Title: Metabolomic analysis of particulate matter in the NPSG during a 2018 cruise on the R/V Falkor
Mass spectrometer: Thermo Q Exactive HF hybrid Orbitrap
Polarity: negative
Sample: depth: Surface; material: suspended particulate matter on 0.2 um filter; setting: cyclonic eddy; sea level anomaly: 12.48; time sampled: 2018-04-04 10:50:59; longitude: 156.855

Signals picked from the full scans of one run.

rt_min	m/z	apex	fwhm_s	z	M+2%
17.39	147.067	3.1e5	6	-	-
17.39	90.009	3.0e5	9	-	-
17.39	61.009	1.6e5	29	-	-
17.39	210.078	1.6e5	7	-	-
17.39	178.062	1.1e5	7	-	-
17.39	256.911	1.1e5	19	-	-
17.39	191.056	1.0e5	26	-	-
17.39	108.038	9.7e4	15	-	-
17.42	61.017	6.5e5	8	-	-
17.42	227.319	1.7e5	8	-	-
17.42	238.892	1.4e5	19	-	-
17.43	219.087	9.5e4	10	-	-
17.45	61.017	3.1e5	8	-	-
17.48	60.869	5.5e5	8	-	-
17.48	133.040	1.9e5	19	-	-
17.48	129.018	1.3e5	18	-	-
17.49	139.050	1.0e5	7	-	-
17.51	129.091	1.3e5	29	-	-
17.51	157.015	1.3e5	25	-	-
17.51	143.070	1.1e5	14	-	-
17.53	101.034	1.8e5	12	-	-
17.53	94.004	1.1e5	15	-	-
17.53	188.954	1.0e5	15	-	-
17.53	346.873	7.9e4	7	-	-
17.54	227.315	1.8e5	22	-	-
17.54	105.959	1.2e5	59	-	-
17.54	273.135	7.4e4	8	-	-
17.56	113.034	1.2e5	7	-	-
17.56	213.149	1.0e5	8	-	-
17.57	60.869	5.0e5	8	-	-
17.57	69.008	1.3e5	12	-	-
17.57	120.019	1.1e5	8	-	-
17.57	134.981	7.9e4	5	-	-
17.57	165.077	7.8e4	8	-	-
17.59	147.029	1.0e5	29	-	-
17.60	85.028	2.1e5	17	-	-
17.60	158.007	9.5e4	8	-	-
17.62	157.123	2.2e5	53	-	-
17.62	151.050	9.9e4	9	-	-
17.62	158.934	6.7e4	6	-	-
17.64	249.970	1.3e5	37	-	-
17.65	60.869	5.9e5	8	-	-
17.65	148.961	2.2e5	31	-	-
17.65	164.082	1.3e5	7	-	-
17.65	108.056	1.3e5	34	-	-
17.65	348.870	9.4e4	10	-	-
17.68	238.949	1.8e5	97	-	-
17.68	201.077	1.7e5	13	-	-
17.68	203.093	1.3e5	61	-	-
17.70	206.952	9.1e4	13	-	-
17.71	66.009	4.7e5	13	-	-
17.71	202.073	2.5e5	9	-	-
17.71	116.024	2.3e5	12	-	-
17.71	166.061	2.0e5	33	-	-
17.71	135.055	2.0e5	7	-	-
17.71	120.019	1.8e5	8	-	-
17.71	140.046	1.6e5	15	-	-
17.71	184.062	1.6e5	6	-	-
17.71	100.039	1.5e5	69	-	-
17.71	113.035	1.3e5	8	-	-
17.71	127.050	1.3e5	13	-	-
17.71	119.060	1.3e5	5	-	-
17.71	204.089	1.2e5	11	-	-
17.71	139.050	1.2e5	8	-	-
17.71	183.067	1.0e5	17	-	-
17.73	122.035	6.9e5	11	-	-
17.73	130.040	6.1e5	8	-	-
17.73	118.040	6.1e5	7	-	-
17.73	121.051	5.9e5	8	-	-
17.73	171.067	5.1e5	7	-	-
17.73	159.067	4.5e5	7	-	-
17.73	189.078	4.3e5	8	-	-
17.73	175.062	4.0e5	8	-	-
17.73	121.040	3.2e5	8	-	-
17.73	90.009	3.1e5	7	-	-
17.73	61.027	3.0e5	40	-	-
17.73	187.062	2.9e5	8	-	-
17.73	162.066	2.9e5	23	-	-
17.73	146.035	2.8e5	9	-	-
17.73	119.024	2.6e5	10	-	-
17.73	198.078	2.2e5	13	-	-
17.73	94.913	1.9e5	65	-	-
17.73	172.062	1.8e5	12	-	-
17.73	190.073	1.7e5	37	-	-
17.73	172.976	1.7e5	39	-	-
17.73	185.082	1.6e5	37	-	-
17.73	191.093	1.1e5	4	-	-
17.75	131.035	6.4e5	8	-	-
17.75	147.067	3.2e5	11	-	-
17.75	89.013	2.0e5	11	-	-
17.75	173.082	1.8e5	10	-	-
17.75	228.089	1.4e5	7	-	-
17.75	213.089	1.3e5	7	-	-
17.75	179.057	1.3e5	8	-	-
17.75	174.066	1.2e5	8	-	-
17.75	289.129	1.1e5	12	-	-
17.75	165.078	1.1e5	5	-	-
17.76	61.010	1.4e5	15	-	-
17.76	95.979	8.5e4	8	-	-
17.78	61.002	5.3e5	7	-	-
17.78	132.983	2.8e5	78	-	-
17.78	138.030	1.3e5	13	-	-
17.79	102.988	1.2e5	21	-	-
17.82	101.023	1.3e5	175	-	-
17.82	256.911	8.8e4	10	-	-
17.84	60.870	5.9e5	18	-	-
17.84	188.939	9.5e4	14	-	-
17.84	147.029	8.0e4	5	-	-
17.86	125.899	9.6e4	8	-	-
17.87	134.071	1.5e5	49	-	-
17.87	304.921	1.0e5	8	-	-
17.87	171.138	7.9e4	11	-	-
17.89	95.024	3.7e5	5	-	-
17.89	280.906	1.7e5	89	-	-
17.89	188.954	1.0e5	7	-	-
17.93	96.976	8.4e4	8	-	-
17.95	61.009	1.4e5	16	-	-
17.97	108.039	1.1e5	10	-	-
17.97	213.149	9.8e4	6	-	-
17.97	97.065	8.5e4	12	-	-
17.98	127.050	1.1e5	6	-	-
18.00	101.060	2.5e5	19	-	-
18.00	184.062	1.0e5	14	-	-
18.00	346.876	9.9e4	10	-	-
18.00	164.082	9.4e4	10	-	-
18.01	65.997	5.7e5	7	-	-
18.01	95.024	4.2e5	14	-	-
18.01	96.911	2.2e5	21	-	-
18.01	108.056	2.0e5	5	-	-
18.01	191.057	1.6e5	24	-	-
18.01	94.004	1.6e5	8	-	-
18.01	98.966	1.5e5	23	-	-
18.01	216.089	1.5e5	8	-	-
18.01	243.100	1.5e5	8	-	-
18.01	150.030	1.5e5	37	-	-
18.01	135.055	1.4e5	11	-	-
18.01	188.057	1.2e5	8	-	-
18.01	119.060	1.2e5	8	-	-
18.03	60.976	1.8e5	18	-	-
18.03	110.043	1.3e5	23	-	-
18.03	129.091	1.2e5	62	-	-
18.04	128.034	1.0e5	10	-	-
18.04	214.933	8.2e4	7	-	-
18.06	89.023	1.3e5	53	-	-
18.06	61.006	1.2e5	15	-	-
18.06	116.927	1.1e5	11	-	-
18.06	304.921	9.4e4	9	-	-
18.09	312.902	1.7e5	11	-	-
18.11	61.002	5.2e5	4	-	-
18.11	289.129	1.3e5	5	-	-
18.11	348.870	1.2e5	16	-	-
18.11	134.981	1.0e5	5	-	-
18.12	61.017	2.5e5	8	-	-
18.14	110.035	3.8e5	11	-	-
18.14	61.027	2.8e5	18	-	-
18.14	67.029	2.0e5	9	-	-
18.14	113.035	1.9e5	15	-	-
18.14	152.046	1.8e5	8	-	-
18.14	76.987	1.5e5	9	-	-
18.14	138.030	1.3e5	8	-	-
18.14	174.067	9.9e4	8	-	-
18.15	66.009	5.4e5	8	-	-
18.15	140.046	1.8e5	31	-	-
18.15	96.008	1.4e5	35	-	-
18.15	112.039	8.2e4	14	-	-
18.17	60.974	1.5e5	27	-	-
18.17	95.979	1.4e5	39	-	-
18.17	178.061	1.3e5	6	-	-
18.17	133.059	1.2e5	20	-	-
18.17	247.912	1.1e5	8	-	-
18.17	147.030	8.5e4	17	-	-
18.18	146.035	1.8e5	8	-	-
18.18	225.089	1.5e5	4	-	-
18.18	219.087	1.3e5	25	-	-
18.18	137.046	1.0e5	5	-	-
18.18	127.050	1.0e5	5	-	-
18.20	120.056	5.5e5	9	-	-
18.20	162.066	3.2e5	8	-	-
18.20	97.040	3.1e5	18	-	-
18.20	108.056	1.7e5	6	-	-
18.20	84.008	1.4e5	55	-	-
18.20	98.035	1.3e5	5	-	-
18.20	191.057	1.2e5	6	-	-
18.20	193.073	1.2e5	12	-	-
18.20	164.082	8.9e4	6	-	-
18.20	135.030	8.6e4	7	-	-
18.22	98.966	1.5e5	25	-	-
18.22	110.043	1.4e5	22	-	-
18.23	61.009	1.8e5	12	-	-
18.25	256.911	1.6e5	24	-	-
18.28	61.027	2.2e5	7	-	-
18.28	249.970	1.0e5	10	-	-
18.31	304.921	1.2e5	12	-	-
18.31	96.056	9.0e4	7	-	-
18.33	116.928	1.5e5	33	-	-
18.33	166.054	1.2e5	87	-	-
18.33	117.018	1.2e5	17	-	-
18.33	158.007	9.5e4	4	-	-
18.34	277.130	1.5e5	51	-	-
18.36	61.004	1.5e5	12	-	-
